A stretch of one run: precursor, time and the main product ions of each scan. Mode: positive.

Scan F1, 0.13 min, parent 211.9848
53.0825 (5), 82.0267 (100), 82.9454 (6), 84.9603 (14), 89.0601 (8), 95.0857 (10), 99.9871 (7), 150.9088 (6), 170.9583 (7), 184.1342 (5), 195.1232 (7)

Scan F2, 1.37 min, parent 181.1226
72.9375 (10), 90.9479 (7), 113.9640 (100), 123.0445 (4), 131.9746 (48), 141.9590 (18), 159.9697 (25)

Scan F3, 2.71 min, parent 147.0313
64.9279 (12), 83.0134 (8), 84.9601 (14), 88.9529 (24), 97.0081 (13), 118.0655 (17), 120.0243 (6), 122.0197 (16), 123.0234 (7), 123.9648 (64), 124.0153 (100), 142.0260 (12), 147.0317 (6)

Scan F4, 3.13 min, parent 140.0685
56.9654 (39), 74.0969 (57), 95.0856 (3), 114.0891 (5), 116.9660 (8), 140.0686 (100)

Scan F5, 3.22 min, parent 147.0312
64.9278 (14), 83.0132 (8), 84.9600 (17), 88.9529 (24), 92.0184 (9), 97.0079 (11), 105.9541 (7), 118.0655 (17), 122.0195 (19), 123.0228 (9), 123.9647 (93), 124.0153 (100), 142.0257 (18)

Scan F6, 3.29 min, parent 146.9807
64.9278 (17), 83.0132 (10), 84.9601 (18), 88.9529 (17), 97.0079 (11), 105.9543 (8), 118.0654 (17), 122.0195 (20), 123.0228 (8), 123.9647 (97), 124.0152 (100), 142.0263 (17)

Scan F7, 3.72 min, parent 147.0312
64.9278 (14), 83.0132 (9), 84.9601 (11), 88.9529 (14), 92.0183 (10), 97.0080 (9), 105.9542 (8), 118.0654 (12), 122.0196 (15), 123.0234 (5), 123.9647 (100), 124.0153 (92), 142.0258 (12)

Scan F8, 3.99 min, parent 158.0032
55.9350 (22), 56.9654 (16), 78.9974 (6), 90.9768 (10), 97.0079 (32), 97.9916 (5), 102.0917 (11), 106.9922 (36), 125.0029 (100), 125.9613 (8), 128.9511 (26), 135.9459 (12), 146.9618 (21), 153.9560 (9)

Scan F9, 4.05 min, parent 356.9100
64.9778 (5), 65.9023 (5), 90.9769 (100), 206.9857 (5), 220.9356 (60), 288.9232 (25)

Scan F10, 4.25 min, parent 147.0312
64.9278 (19), 83.0131 (14), 84.9600 (12), 88.9528 (9), 92.0182 (9), 97.0082 (5), 105.9542 (6), 118.0657 (9), 122.0195 (9), 123.9647 (100), 124.0152 (85), 142.0256 (14)

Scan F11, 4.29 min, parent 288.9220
90.9769 (100), 220.9353 (28), 226.1816 (12), 237.9086 (6)

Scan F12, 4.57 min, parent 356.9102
90.9769 (100), 220.9352 (54), 288.9224 (17)

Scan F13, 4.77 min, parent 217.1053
80.9481 (16), 90.9770 (4), 140.1338 (4), 148.8417 (3), 157.0269 (15), 217.1055 (100)

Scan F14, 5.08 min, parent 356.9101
90.9769 (100), 220.9353 (55), 288.9253 (20)

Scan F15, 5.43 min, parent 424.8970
82.8909 (4), 90.9770 (100), 92.8976 (4), 101.9893 (5), 161.8450 (5), 220.9354 (85), 225.1835 (6), 288.9221 (43), 333.0495 (7)

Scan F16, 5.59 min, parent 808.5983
86.0968 (15), 146.9823 (10), 184.0739 (100), 185.0773 (4)

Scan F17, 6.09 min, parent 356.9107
90.9769 (100), 220.9356 (62), 288.9222 (24)

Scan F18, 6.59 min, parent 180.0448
56.9654 (100), 74.0969 (4), 97.9916 (41), 111.9688 (14), 113.9641 (6), 116.0022 (42), 116.9722 (16), 129.9793 (6), 131.9746 (4), 134.0127 (5), 139.9885 (5), 140.0687 (29), 157.9746 (5)

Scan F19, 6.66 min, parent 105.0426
58.0658 (82), 59.0692 (4), 60.9583 (100), 64.0164 (45), 64.9554 (7), 72.0096 (5), 81.0146 (35), 83.0134 (4), 90.0199 (41), 95.0494 (7), 105.0451 (19)

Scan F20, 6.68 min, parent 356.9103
90.9769 (100), 220.9353 (59), 288.9220 (28)

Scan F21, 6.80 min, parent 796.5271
86.0968 (30), 125.0005 (6), 146.9821 (16), 162.9561 (12), 184.0739 (100)

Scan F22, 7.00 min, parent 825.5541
86.0968 (40), 146.9821 (22), 162.9569 (15), 184.0740 (100), 264.2468 (5), 814.4089 (4)

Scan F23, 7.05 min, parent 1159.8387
81.0703 (5), 86.0969 (51), 93.9721 (4), 146.9823 (100), 184.0742 (15), 263.2349 (4), 342.1235 (5), 597.4889 (9), 979.3666 (4)

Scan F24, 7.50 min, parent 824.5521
86.0967 (34), 124.9991 (5), 146.9822 (15), 162.9560 (15), 184.0738 (100)

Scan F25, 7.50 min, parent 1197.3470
57.0707 (4), 81.0702 (5), 86.0966 (55), 95.0858 (5), 146.9821 (100), 184.0739 (12)

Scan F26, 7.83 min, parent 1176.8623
86.0967 (23), 146.9821 (26), 184.0738 (100), 185.0773 (7)

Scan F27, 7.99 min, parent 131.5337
87.0043 (19), 88.0045 (100), 89.0022 (18), 97.0098 (68), 98.0074 (11), 111.0205 (5), 113.9640 (7), 115.9643 (24), 116.9725 (4), 117.9598 (4)

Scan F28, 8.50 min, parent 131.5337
87.0043 (10), 88.0045 (100), 89.0022 (18), 97.0098 (67), 98.0074 (13), 100.0145 (4), 111.0205 (5), 115.9643 (24), 116.9724 (5), 117.9597 (4)

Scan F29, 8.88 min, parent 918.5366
71.0859 (4), 81.0703 (5), 86.0966 (37), 146.9822 (100), 782.5664 (12)

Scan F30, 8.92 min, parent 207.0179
83.0608 (10), 115.9644 (100), 124.0871 (14), 133.9751 (43), 148.0870 (13), 156.9911 (8), 165.1141 (45), 165.9919 (10), 166.0981 (10), 184.0021 (16)

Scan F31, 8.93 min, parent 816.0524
86.0967 (13), 125.0001 (4), 146.9821 (8), 184.0738 (100), 185.0774 (12), 186.0784 (5)

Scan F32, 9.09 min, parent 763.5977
86.0967 (11), 125.0001 (5), 184.0738 (100), 185.0773 (22), 186.0782 (11)

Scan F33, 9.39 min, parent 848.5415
86.0967 (38), 95.0856 (5), 125.0001 (5), 146.9821 (54), 184.0737 (100), 597.4855 (7), 780.5503 (7)

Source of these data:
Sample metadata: blank or medium control
